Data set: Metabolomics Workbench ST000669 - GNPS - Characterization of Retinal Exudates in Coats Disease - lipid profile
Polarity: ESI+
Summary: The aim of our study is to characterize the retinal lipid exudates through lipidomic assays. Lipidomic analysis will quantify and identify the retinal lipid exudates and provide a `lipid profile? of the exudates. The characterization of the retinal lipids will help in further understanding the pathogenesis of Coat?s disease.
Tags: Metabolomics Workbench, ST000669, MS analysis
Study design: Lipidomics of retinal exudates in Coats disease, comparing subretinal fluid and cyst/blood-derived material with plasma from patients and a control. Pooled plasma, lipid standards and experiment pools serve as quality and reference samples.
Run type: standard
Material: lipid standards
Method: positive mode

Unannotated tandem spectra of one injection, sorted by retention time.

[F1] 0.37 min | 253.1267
236.1784:114 236.1654:170 212.1012:161 212.0786:129 193.9642:62 193.1228:205 186.9960:71 179.0724:99 179.0553:89 177.1163:118 171.0738:478 171.0576:116 171.0213:976 151.0320:54 149.0198:108 141.0553:79 123.0381:123 121.0230:73 104.9926:999 89.0617:98 88.9781:105 59.0622:119

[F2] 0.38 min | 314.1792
314.1796:318 297.1971:184 297.1552:302 279.1595:68 254.0694:98 253.9837:76 232.0922:999 228.0007:82 219.1237:109 195.1204:105 191.0916:79 177.1168:64 175.0969:379 151.0950:215 150.0273:86 149.0228:64 147.0947:74 133.0863:123 131.0680:194 103.0411:67 89.0613:128 87.0444:159

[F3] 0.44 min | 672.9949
672.9929:582 612.8881:27 590.9939:133 508.9897:709 426.9901:163 344.9847:999 262.9823:318

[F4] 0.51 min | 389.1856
389.1862:999 345.0274:50 345.0052:25 329.1962:99 263.0197:110 130.0600:31 129.0536:15 123.0658:45 122.0688:98 121.0639:22 107.0765:77 106.0821:42 106.0732:328 105.0713:559 102.0623:41 77.0369:48

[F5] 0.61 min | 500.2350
500.2419:945 483.3546:999 483.2852:220 440.9605:100 405.0187:69 387.1797:481 374.9709:48 374.9483:53 349.2506:64 291.2135:47 281.0946:34 267.1185:71 245.1497:32 233.1751:146 175.1322:223 121.0617:79 119.0818:30 117.0913:234 114.0657:820 113.0647:43 105.0712:118 59.0513:192

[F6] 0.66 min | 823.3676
823.3632:313 437.1929:999 409.1610:250

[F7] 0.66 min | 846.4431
846.4421:275 432.2381:518 415.2112:999 281.1391:54 135.0803:27 119.0851:119

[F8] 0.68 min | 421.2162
421.2215:999 404.1195:11 386.2659:11 361.0287:10 356.9734:14 338.9670:87 326.0439:34 319.0039:12 305.1603:6 300.9931:48 287.1468:122 275.0169:41 256.9969:105 256.9652:47 240.9897:41 214.9496:10 198.9609:18 197.1212:8 154.9376:7 153.0717:58 125.0432:24 67.0395:6

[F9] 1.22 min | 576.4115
576.4070:999 559.3915:210 559.3698:119 447.2743:6 447.2570:22 447.2429:18 321.2338:46 277.2227:28 277.2067:44 177.1062:24 135.0776:13 133.0853:49 121.0669:9 119.0538:6

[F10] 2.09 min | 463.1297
463.1240:64 446.1232:94 445.1196:83 430.0636:92 429.0940:379 403.1347:50 380.9597:48 371.1016:314 355.0696:419 342.0123:128 341.0186:55 326.0392:45 314.0103:61 299.0608:128 298.9510:85 297.0827:307 281.0530:999 265.0215:121 225.0422:89 223.0628:694 207.0306:278 149.0426:121

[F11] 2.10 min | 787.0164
787.0134:241 533.3394:71 532.3365:999 473.2629:238

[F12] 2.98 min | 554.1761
554.1754:191 537.1497:78 519.1405:45 445.1188:23 371.1016:999 355.0705:677 341.0187:33 299.0625:20 297.0827:60 285.0094:23 281.0516:216 266.9995:187 225.0427:22 223.0635:267 207.0317:87 73.0475:23

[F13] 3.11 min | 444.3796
444.3840:340 427.3056:345 402.2607:31 384.2538:233 338.9891:43 328.2214:315 327.2197:63 324.2338:35 315.1835:110 315.1674:31 310.3162:20 310.2139:999 309.2107:276 185.1206:47 165.0893:116 133.0872:50 132.1381:22 121.0640:31 100.1115:25 59.0624:227

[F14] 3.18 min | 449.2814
449.2836:447 389.2648:205 389.2475:43 372.1193:28 367.2818:999 356.0652:35 315.2195:24 268.0030:24 104.9936:108 59.0629:647

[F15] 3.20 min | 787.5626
787.5617:999 727.5363:376 653.5145:40 653.4825:96 635.4916:44 475.2937:26 461.2770:38 443.2693:979 441.8661:31 401.2607:64 383.2485:107 327.2238:88 309.2094:238

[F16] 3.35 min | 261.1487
226.1443:26 220.0721:29 220.0573:82 201.1092:32 201.0660:110 201.0220:106 200.0328:24 200.0129:24 177.0428:30 177.0054:100 160.0359:113 159.9995:367 159.0304:155 158.9973:346 158.0144:28 141.0385:27 141.0053:205 140.0001:177 116.9844:32 99.9787:212 98.9762:999 54.9884:49

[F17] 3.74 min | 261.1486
261.1498:64 220.0960:58 220.0589:98 219.0609:37 201.0646:121 201.0282:76 200.0209:87 178.0089:52 177.0441:47 177.0057:58 160.0341:163 159.9989:210 159.0316:177 158.9965:306 142.0361:44 141.0035:173 140.0016:216 116.9873:23 99.9791:302 98.9758:999 56.9678:26 54.9864:30

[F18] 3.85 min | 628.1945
628.1942:566 611.1691:62 593.1551:84 445.1194:293 429.0883:168 371.1014:999 355.0695:884 341.0169:183 297.0821:90 285.0106:25 281.0502:207 266.9989:194 241.0734:35 223.0631:243 207.0324:61 73.0479:26

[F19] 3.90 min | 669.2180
669.2224:999 609.2903:15 608.8776:11 606.8680:7 606.8038:11 548.8705:14 547.2086:24 546.9379:7 546.8571:21 520.9332:10 500.8732:40 482.8509:6 466.7900:19 440.8799:16 414.2774:18 413.2915:6 413.2704:21 396.7908:9 279.0958:104 59.0624:291

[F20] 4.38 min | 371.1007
371.1014:579 355.0696:999 310.8849:67 292.8829:42 285.0174:105 281.0545:118 278.9783:54 268.9763:93 268.2573:35 266.9998:884 265.0150:62 259.1774:78 250.9661:137 250.8662:43 241.1777:67 147.0644:118 133.0105:44 129.0547:154 111.0443:71 101.0619:49 73.0480:282 59.0626:254

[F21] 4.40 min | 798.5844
798.5840:103 408.3105:37 391.2837:999 279.1591:95 261.1499:37 167.0333:77 149.0234:257 113.1326:21

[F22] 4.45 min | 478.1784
478.1779:191 461.1494:25 371.1016:814 355.0700:639 299.0606:42 297.0828:281 285.0107:27 281.0515:545 266.9988:213 265.0198:29 239.0949:23 225.0422:34 223.0636:215 221.0847:160 207.0325:138 88.1130:999 73.0481:34

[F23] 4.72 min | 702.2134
702.2127:999 685.1863:18 667.1740:143 651.1441:22 519.1387:33 503.1073:22 463.1299:16 445.1202:417 429.0885:427 371.1013:605 359.0288:21 355.0701:645 341.0182:262 315.0926:32 299.0597:21 297.0822:107 285.0087:17 281.0509:173 266.9991:100 223.0635:143 207.0318:29 149.0446:18

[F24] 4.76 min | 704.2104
704.2121:999 669.1776:132 447.1196:216 446.1221:82 445.1185:120 431.0867:239 430.0891:81 429.0878:112 373.0998:265 372.1017:138 371.1014:202 357.0685:267 356.0695:133 355.0710:208 343.0171:113 341.0179:87 297.0816:47 283.0484:55 281.0515:85 268.9966:43 266.9985:48 223.0630:86

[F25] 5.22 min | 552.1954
552.1950:341 535.1688:165 517.1593:22 445.1193:591 429.0886:427 371.1010:223 359.0255:21 355.0704:363 341.0179:257 313.1134:174 299.0591:70 297.0819:62 281.0515:619 266.9984:89 265.0185:36 225.0433:120 223.0631:999 221.0833:29 209.0103:30 207.0320:452 191.0014:25 73.0477:21

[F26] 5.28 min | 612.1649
612.1624:669 595.1366:243 577.1246:23 505.0847:149 489.0537:97 487.0572:41 457.0135:24 400.9846:101 373.0790:69 371.0993:50 355.0700:848 299.0613:183 297.0822:617 281.0510:999 266.9992:71 265.0172:32 225.0416:30 223.0628:277 207.0318:131

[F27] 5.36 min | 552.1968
552.1966:587 535.1662:26 445.1189:371 429.0894:200 371.1011:999 355.0689:818 341.0166:207 299.0595:42 297.0823:119 285.0084:35 281.0514:417 266.9986:238 265.0208:21 239.0938:41 225.0422:42 223.0629:334 221.0836:139 207.0317:150 73.0482:34

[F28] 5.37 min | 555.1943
555.1912:999 448.1258:145 448.1087:145 434.9402:116 432.0925:142 374.0945:605 373.0990:583 372.0987:513 358.0661:512 357.0633:320 356.0703:255 342.0175:133 298.0846:121 284.0482:140 283.0465:250 282.0517:184 281.0487:142 269.9957:139 266.9999:120 225.0621:166 224.0654:171 223.0636:224

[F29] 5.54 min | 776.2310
776.2333:999 741.1944:180 725.1691:19 593.1625:11 519.1390:59 503.1088:141 445.1201:246 429.0888:204 415.0406:34 389.1127:22 371.1013:390 359.0283:23 355.0707:408 341.0176:136 299.0630:21 297.0817:60 285.0076:13 281.0520:163 266.9979:49 223.0633:57 221.0839:13 207.0315:14

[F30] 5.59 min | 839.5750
839.5732:135 822.5522:106 579.5336:999 449.3517:29
